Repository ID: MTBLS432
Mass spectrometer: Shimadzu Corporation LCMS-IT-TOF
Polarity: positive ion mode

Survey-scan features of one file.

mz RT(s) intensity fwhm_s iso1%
297.144 392 9.3e5 6 -
380.093 392 5.0e5 5 -
435.126 393 1.9e6 6 26
457.107 393 9.1e5 6 -
423.085 393 7.0e5 4 -
347.124 393 4.3e5 3 -
495.156 393 3.7e5 5 -
180.066 394 5.3e6 5 12
202.048 394 4.7e6 5 10
281.147 394 1.5e6 4 -
350.081 394 1.4e6 4 -
381.093 394 5.4e5 5 -
162.055 394 4.7e5 5 -
310.145 395 2.4e6 5 -
316.174 395 1.9e6 4 -
576.129 395 1.5e6 5 31
413.038 395 1.4e6 6 25
397.068 395 7.5e5 5 -
399.245 395 7.3e5 4 -
383.080 395 5.1e5 5 22
439.164 395 4.9e5 5 -
403.087 395 4.2e5 5 -
263.141 396 2.5e6 22 19
305.157 396 1.9e6 4 -
585.287 397 4.5e5 4 -
265.155 399 2.9e6 4 -
248.128 399 3.9e5 4 -
542.247 400 6.6e5 4 -
327.101 400 5.2e5 5 -
188.072 401 1.2e6 5 -
432.086 402 4.6e5 3 -
522.785 403 6.3e5 3 -
254.104 405 2.5e6 4 -
365.157 405 3.7e5 5 -
366.152 406 1.4e6 4 -
245.186 406 9.2e5 3 -
325.082 412 6.3e5 3 -
273.193 413 6.6e5 3 -
377.144 416 3.4e6 4 24
423.250 416 1.1e6 3 -
222.076 416 6.5e5 4 -
411.160 416 5.6e5 6 -
283.165 420 9.8e5 3 -
576.306 421 1.7e6 4 -
576.054 421 1.2e6 4 -
324.193 421 6.1e5 4 25
576.806 421 5.7e5 3 -
768.070 421 5.4e5 4 101
273.194 423 2.1e6 4 -
274.113 423 1.2e6 5 -
360.197 423 6.5e5 5 -
264.139 423 6.4e5 8 -
351.102 423 5.7e5 6 -
353.085 423 4.7e5 6 -
318.191 424 4.1e6 4 -
224.040 424 1.9e6 4 -
285.085 424 1.7e6 5 -
176.038 424 1.3e6 4 -
246.024 424 9.3e5 4 -
417.115 425 2.2e6 4 -
241.086 425 1.3e6 4 -
457.107 425 6.5e5 3 24
467.162 426 7.6e5 5 30
411.160 427 2.4e6 7 9
267.120 427 4.7e5 4 -
329.151 428 3.8e5 6 -
346.173 429 3.9e6 4 -
464.188 430 3.1e6 4 25
427.169 431 8.3e5 5 -
467.160 432 8.8e5 4 25
360.126 432 7.8e5 7 -
359.131 432 7.0e5 6 -
449.106 432 6.1e5 5 -
273.123 432 4.8e5 5 -
172.097 434 1.2e6 4 -
283.110 434 8.1e5 5 -
447.090 434 5.4e5 6 -
481.175 436 2.3e6 3 -
465.194 436 6.8e5 4 -
304.162 437 4.9e5 3 -
452.152 438 3.6e6 4 -
417.113 438 1.4e6 6 -
495.158 438 1.3e6 6 26
432.176 438 1.1e6 3 -
241.085 438 9.3e5 4 -
308.131 438 7.2e5 4 -
291.134 438 5.9e5 6 27
477.149 438 3.7e5 3 -
467.164 439 1.1e7 5 22
406.203 440 1.6e6 5 22
227.127 440 1.3e6 3 -
252.087 440 6.3e5 4 -
449.209 440 4.3e5 4 -
305.107 440 4.0e5 7 -
411.159 441 5.8e6 4 -
328.216 441 7.4e5 7 -
272.091 441 4.4e5 6 -
194.081 442 6.4e6 5 12
216.062 442 3.1e6 4 -
307.175 442 9.1e5 3 -
425.102 442 7.3e5 5 25
441.073 442 7.1e5 4 -
323.154 442 6.6e5 10 -
331.133 442 4.2e5 6 -
465.102 442 3.8e5 3 -
311.143 442 3.7e5 8 -
459.132 443 1.1e6 4 -
330.183 443 1.0e6 4 -
387.156 443 8.8e5 5 -
297.088 444 2.6e6 4 -
275.108 444 1.3e6 5 -
298.087 444 4.4e5 5 -
481.176 446 8.0e6 4 23
280.122 446 4.0e6 4 -
297.144 446 1.1e6 4 -
276.127 447 3.0e6 4 -
377.146 448 1.7e7 4 27
259.100 448 4.0e5 5 -
346.193 449 4.1e5 3 -
461.258 451 5.6e6 4 -
252.086 451 1.2e6 4 -
267.127 451 6.1e5 7 -
355.128 451 3.7e5 14 -
177.055 452 9.2e5 4 -
409.164 453 1.1e6 5 -
319.125 454 7.2e6 6 -
279.135 454 3.0e6 4 -
331.126 454 4.3e5 7 -
280.128 455 9.1e5 7 -
335.098 455 6.3e5 4 -
359.163 456 5.5e5 6 -
387.159 456 4.5e5 7 -
301.211 458 8.0e6 4 -
303.154 458 2.4e6 5 -
325.134 459 7.7e5 6 -
302.149 461 3.1e6 9 -
373.144 462 1.3e6 6 -
413.175 462 8.0e5 8 -
318.139 464 1.3e6 4 -
311.143 464 5.6e5 13 -
357.147 464 5.2e5 8 -
326.101 466 7.1e5 4 -
622.845 467 1.2e6 3 -
337.138 467 9.8e5 6 -
411.160 468 2.5e6 4 -
325.118 470 8.2e5 5 -
271.098 470 7.1e5 4 -
385.155 470 4.9e5 5 -
497.132 472 1.6e7 5 28
519.116 472 5.2e6 5 26
475.125 472 1.1e6 5 -
422.099 472 8.0e5 3 -
535.084 472 5.7e5 4 17
497.653 472 4.6e5 3 -
331.219 473 2.9e6 4 -
253.178 475 3.8e5 6 -
431.094 476 1.3e7 4 25
255.066 476 1.4e6 3 -
331.132 477 1.7e6 4 -
359.214 477 1.5e6 4 -
326.175 477 4.4e5 4 -
184.096 477 4.2e5 4 -
216.122 478 7.3e5 8 17
238.105 478 7.2e5 7 -
249.110 479 4.4e5 6 -
319.125 480 8.6e5 4 -
225.109 480 4.9e5 3 -
316.123 482 1.6e6 4 -
875.138 483 1.5e6 7 -
1020.998 483 1.0e6 8 -
875.711 483 6.9e5 8 -
875.280 484 1.6e6 9 -
875.426 484 1.4e6 8 -
874.996 484 1.2e6 7 -
409.180 484 1.2e6 4 -
875.568 484 9.4e5 7 -
874.852 484 8.1e5 8 78
1020.490 484 5.5e5 8 187
1224.793 484 3.7e5 10 -
1021.328 485 6.4e5 8 -
1020.662 486 8.0e5 8 111
365.154 487 9.0e5 7 -
461.104 489 4.2e6 3 -
285.076 489 5.3e5 4 -
174.112 490 3.8e5 4 -
481.175 491 1.5e6 4 -
186.111 492 2.0e6 4 8
208.093 492 5.2e5 5 -
233.092 493 5.1e6 5 16
255.074 493 2.5e6 4 14
390.242 493 1.2e6 4 -
271.047 493 5.0e5 4 -
419.152 493 4.7e5 4 -
327.199 495 1.7e6 4 -
433.109 497 1.1e6 4 -
334.217 499 4.3e5 5 -
451.162 499 4.2e5 5 -
319.125 500 1.4e7 4 -
297.145 500 1.8e6 6 -
364.180 500 1.3e6 7 -
